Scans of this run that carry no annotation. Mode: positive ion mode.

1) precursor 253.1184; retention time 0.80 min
253.118	100
237.224	17
237.077	16
236.942	18
235.103	23
234.950	50
207.896	5
206.981	16
181.067	18
139.050	32
121.038	20
97.065	33

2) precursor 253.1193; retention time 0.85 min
253.117	100
235.204	18
234.957	24
218.082	15
212.095	22
199.149	21
153.088	17
139.051	45
110.066	25

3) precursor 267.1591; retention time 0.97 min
267.156	100
264.018	29
249.202	25
249.154	41
249.094	31
207.055	22
192.986	39
178.137	23
167.109	17
167.071	39
163.087	22
147.076	30
114.027	29
102.976	24
94.121	7
94.073	43

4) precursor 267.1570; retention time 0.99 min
267.157	100
265.133	45
251.082	25
248.093	35
225.114	9
209.081	23
202.031	49
185.125	24
175.038	26
174.985	19
153.085	27
136.065	18
127.067	44
109.067	36
99.045	28
83.022	24

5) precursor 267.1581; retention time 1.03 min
267.158	100
250.943	23
250.149	14
249.164	28
249.142	27
249.091	29
241.079	15
235.097	31
232.937	5
225.113	17
209.075	26
183.101	18
173.065	12
139.058	28
115.133	20
95.080	28
80.950	12

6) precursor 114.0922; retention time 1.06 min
114.092	100
96.048	19

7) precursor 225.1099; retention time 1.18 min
211.086	100
209.187	84
209.083	49
208.025	57
207.135	73
179.076	76
169.082	65
166.120	35
161.109	49
141.956	76
124.952	68
97.071	95

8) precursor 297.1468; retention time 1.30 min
297.146	100
279.116	27
273.077	14
267.082	16
252.172	16
244.169	29
235.060	14
229.811	5
185.101	20
184.102	20
183.102	42
173.067	14
158.050	17
139.099	19
139.045	22
114.092	31
99.081	21
83.053	29

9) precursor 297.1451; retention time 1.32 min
297.145	34
295.120	13
281.143	12
281.103	10
279.865	9
269.093	11
262.141	13
257.056	13
253.194	8
251.038	8
243.084	8
204.983	11
199.033	12
184.103	16
183.098	100
179.076	11
163.999	8
155.082	9
139.066	11
139.048	12
136.074	13
114.090	12

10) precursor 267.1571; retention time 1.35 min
267.159	100
257.034	5
244.039	33
243.072	25
211.052	18
206.131	19
191.143	8
166.084	30
163.113	22
149.132	35
141.904	14
139.048	28
136.079	29
114.091	24

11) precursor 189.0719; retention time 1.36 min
173.073	31
172.097	24
171.059	19
153.093	23
153.056	19
147.981	20
147.069	25
146.061	100
145.062	16
144.079	40
143.073	20
125.097	39
125.059	20
119.070	31
118.064	31
115.033	35
97.067	20

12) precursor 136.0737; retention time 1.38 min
136.074	100
117.090	9

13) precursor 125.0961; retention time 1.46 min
125.097	100
107.084	27

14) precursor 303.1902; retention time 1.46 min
303.192	100
301.158	14
300.133	10
283.160	13
283.043	10
268.144	11
263.075	15
260.095	14
254.092	14
217.071	9
211.208	12
193.086	12
184.100	11
183.101	20
181.126	10
175.109	15
172.057	29
158.113	18
134.902	20
122.081	15
116.071	15
102.091	17

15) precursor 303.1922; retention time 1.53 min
303.189	100
285.181	11
285.134	13
285.074	11
275.096	11
269.022	18
267.098	19
261.076	17
245.135	13
240.999	15
240.156	18
224.170	12
217.112	13
189.089	15
188.123	17
181.086	19
172.068	16
123.062	15
123.047	13
116.075	19
114.095	13
114.054	16

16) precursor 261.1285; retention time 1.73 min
261.132	100
245.097	14
242.113	18
232.970	23
225.146	16
224.158	29
196.128	22
190.073	29
166.089	32
149.093	23
133.018	29
101.119	18
101.059	15

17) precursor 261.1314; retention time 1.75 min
261.129	100
245.119	7
243.120	17
242.889	10
242.175	11
237.021	9
227.174	10
215.010	10
199.070	13
191.010	8
185.125	16
175.977	9
167.109	11
161.097	13
160.044	9
143.066	13
139.104	10
133.106	14

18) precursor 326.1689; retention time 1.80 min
326.168	100
324.151	24
308.151	18
289.180	24
287.908	19
280.979	27
274.072	17
255.822	17
248.175	22
246.118	19
221.166	23
212.054	34
195.078	17
177.075	20
176.104	23
156.078	22
146.973	22
144.126	25
138.044	22
127.111	22
117.088	17
110.074	22

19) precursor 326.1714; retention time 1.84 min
326.172	100
324.184	27
311.186	24
309.162	22
307.062	23
285.151	18
282.199	26
276.087	30
265.152	18
264.174	18
247.056	19
219.148	19
197.113	25
194.100	22
183.117	20
179.113	22
170.119	21
152.094	19
149.056	18
137.909	20
112.083	23
110.071	35

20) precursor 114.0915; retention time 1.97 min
114.091	100
96.093	5

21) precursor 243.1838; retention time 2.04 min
243.182	100
241.147	14
241.119	13
225.143	25
221.056	16
210.086	16
207.138	36
183.098	20
183.031	15
178.999	18
163.059	22
161.081	16
153.085	15
149.100	22
132.099	13
132.032	18
124.123	15
123.117	61
103.095	39
102.092	85
86.067	21
81.070	22

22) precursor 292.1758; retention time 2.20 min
292.176	18
276.110	13
256.124	13
237.015	15
231.159	13
226.139	14
202.087	15
185.084	21
181.087	13
181.051	13
180.050	21
179.048	100
178.072	17
162.021	22
142.899	13
136.026	13
132.063	13
123.041	17
115.114	13
109.101	16
101.062	13
97.106	16

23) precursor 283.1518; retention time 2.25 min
283.149	100
267.082	25
265.140	18
264.093	27
261.027	17
253.036	17
246.112	16
240.227	23
232.135	20
228.030	31
225.054	24
223.101	25
213.079	24
207.018	23
193.088	21
183.034	26
181.078	18
176.075	22
173.096	20
124.058	32
101.059	31
95.049	23

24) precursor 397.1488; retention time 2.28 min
397.147	100
395.185	47
387.109	37
362.198	27
352.185	69
346.143	35
334.176	30
327.152	32
320.180	38
319.165	29
307.152	27
283.133	27
234.093	28
229.014	27
209.121	26
209.076	77
209.056	29
205.976	44
193.083	26
184.070	28
170.803	33
167.073	72

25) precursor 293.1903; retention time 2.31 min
293.193	44
276.177	53
274.169	32
274.076	25
273.107	33
221.122	24
211.101	32
203.107	39
202.109	100
202.057	31
193.137	65
187.079	33
173.125	29
167.071	23
160.056	25
146.079	24
145.077	41
145.052	47
123.119	47
111.092	31
107.072	27
102.093	59

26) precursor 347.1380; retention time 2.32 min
312.133	30
311.129	48
293.120	16
290.184	19
265.122	20
253.088	22
251.103	36
235.094	18
224.081	14
223.077	18
212.077	22
211.076	100
193.070	15
185.128	19
185.081	100
184.968	15
184.213	14
164.080	16
153.056	27
122.086	15
116.028	15
113.066	18

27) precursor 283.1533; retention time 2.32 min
283.150	100
273.153	24
267.165	20
265.308	27
265.143	35
264.193	21
248.122	21
247.136	21
240.264	21
208.108	19
207.058	18
197.130	20
193.050	19
184.105	18
183.100	26
183.061	19
179.060	21
177.096	20
175.114	21
156.009	28
123.087	31
95.072	24

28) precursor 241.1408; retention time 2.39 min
241.141	100
239.071	19
223.172	13
223.107	13
222.168	13
222.052	14
207.101	17
202.105	13
197.127	28
196.175	13
191.107	13
189.131	15
178.986	14
140.116	13
132.108	27
132.085	13
123.087	14
114.966	14
110.064	16
101.061	13
86.098	14
84.038	18

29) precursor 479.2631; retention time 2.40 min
477.267	16
477.214	16
477.132	16
462.268	19
444.040	17
415.049	22
323.113	18
321.147	17
320.084	19
319.116	16
293.132	17
291.161	16
284.072	17
267.119	44
262.113	17
257.072	19
251.126	100
245.063	16
221.071	16
195.078	17
177.042	18
123.087	17

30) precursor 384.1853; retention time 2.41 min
384.186	100
382.205	13
286.215	32
269.192	28
268.207	17
265.116	15
251.184	34
243.130	13
222.182	16
213.093	12
213.041	13
206.130	14
200.156	12
199.148	31
197.155	17
195.113	12
189.131	15
186.137	13
184.040	13
176.135	13
147.117	12
139.059	14

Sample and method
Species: Homo sapiens
Acquired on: maXis
Method: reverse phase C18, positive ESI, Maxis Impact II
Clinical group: healthy
Material: skin swab, armpit
Time: Week 9
Data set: Lululemon clothes study
